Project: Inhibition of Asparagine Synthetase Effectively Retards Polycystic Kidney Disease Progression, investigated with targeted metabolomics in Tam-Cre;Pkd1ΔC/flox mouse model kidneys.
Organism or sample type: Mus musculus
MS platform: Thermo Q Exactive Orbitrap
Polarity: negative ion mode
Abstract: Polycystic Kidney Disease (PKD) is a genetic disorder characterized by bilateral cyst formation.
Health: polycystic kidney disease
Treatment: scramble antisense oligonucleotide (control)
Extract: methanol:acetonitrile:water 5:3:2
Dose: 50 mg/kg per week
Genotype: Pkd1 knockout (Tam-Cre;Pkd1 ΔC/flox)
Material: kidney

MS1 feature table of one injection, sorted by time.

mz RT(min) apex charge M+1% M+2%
480.985 0.70 9.1e4 - - -
371.975 0.70 8.5e4 - - -
788.967 0.70 7.1e4 - - -
456.972 0.70 6.8e5 - - -
203.082 0.70 6.7e5 - - -
813.015 0.70 5.7e5 1 32 -
828.989 0.70 4.2e5 1 26 -
754.973 0.70 2.3e5 - - -
881.003 0.70 2.2e5 - - -
632.000 0.70 2.1e5 - - -
836.976 0.70 1.9e5 - - -
72.112 0.70 1.2e5 - - -
926.966 0.70 1.0e5 - - -
535.981 0.70 1.0e5 - - -
453.978 0.70 9.8e4 - - -
699.987 0.70 8.9e4 - - -
76.256 0.70 7.1e4 - - -
636.952 0.71 4.2e5 - - -
666.981 0.71 2.6e5 - - -
896.977 0.71 2.2e5 - - -
467.994 0.71 2.2e5 - - -
385.991 0.71 1.8e5 - - -
222.135 0.71 1.4e5 - - -
303.988 0.71 1.3e5 - - -
405.005 0.71 1.2e5 - - -
918.980 0.71 1.2e5 - - -
442.956 0.71 1.1e5 - - -
496.097 0.71 1.0e5 - - -
585.982 0.71 6.6e4 - - -
68.014 0.71 1.8e5 - - -
822.961 0.71 1.5e5 - - -
734.970 0.71 1.1e5 - - -
729.977 0.71 9.1e4 - - -
644.939 0.71 8.6e4 - - -
732.971 0.72 5.6e5 - - -
718.955 0.72 2.6e5 - - -
569.968 0.72 1.9e5 - - -
912.950 0.72 1.3e5 - - -
750.944 0.72 8.2e4 - - -
160.038 0.72 7.2e4 - - -
292.966 0.72 3.4e5 - - -
844.963 0.72 2.9e5 - - -
221.984 0.72 1.3e5 - - -
390.943 0.73 2.4e5 - - -
487.965 0.73 1.4e5 - - -
764.959 0.73 1.1e5 - - -
87.020 0.73 1.0e5 - - -
637.956 0.73 1.0e5 - - -
742.916 0.73 9.3e4 - - -
158.995 0.73 8.3e4 - - -
816.932 0.73 7.7e4 - - -
143.108 0.73 7.3e4 - - -
577.955 0.73 6.3e4 - - -
145.098 0.73 2.1e5 - - -
652.926 0.73 1.4e5 - - -
115.076 0.73 9.8e4 - - -
324.954 0.73 9.2e4 - - -
503.979 0.73 6.9e4 - - -
840.892 0.73 6.3e4 - - -
338.929 0.74 8.1e4 - - -
591.971 0.74 6.6e4 - - -
210.963 0.74 6.3e4 - - -
406.956 0.74 1.7e5 - - -
733.974 0.74 1.3e5 - - -
517.954 0.74 1.1e5 - - -
362.988 0.74 8.5e4 - - -
854.909 0.75 1.7e5 - - -
378.962 0.75 1.0e5 - - -
421.975 0.75 6.1e4 - - -
570.923 0.75 1.3e5 - - -
151.026 0.75 1.2e5 - - -
332.958 0.75 9.3e4 - - -
698.929 0.75 9.2e4 - - -
632.918 0.75 8.2e4 - - -
758.890 0.75 7.3e4 - - -
728.936 0.75 6.3e4 - - -
346.974 0.75 4.9e5 - - -
428.977 0.75 4.3e5 - - -
212.090 0.75 2.7e5 - - -
510.980 0.75 2.2e5 - - -
764.919 0.75 1.5e5 - - -
592.983 0.75 1.3e5 - - -
308.940 0.75 1.1e5 - - -
646.934 0.75 1.0e5 - - -
148.044 0.75 8.4e4 - - -
540.933 0.75 8.0e4 - - -
422.930 0.75 5.7e4 - - -
853.953 0.75 5.7e4 - - -
516.951 0.76 7.0e5 - - -
458.967 0.76 5.9e5 1 13 18
374.969 0.76 5.6e5 - - -
331.000 0.76 5.5e5 - - -
606.942 0.76 5.3e5 1 19 -
322.955 0.76 5.3e5 - - -
590.968 0.76 5.2e5 - - -
688.945 0.76 4.8e5 1 17 -
762.960 0.76 4.8e5 1 25 -
666.942 0.76 4.7e5 1 28 26
524.996 0.76 4.1e5 - - -
113.022 0.76 4.0e5 - - -
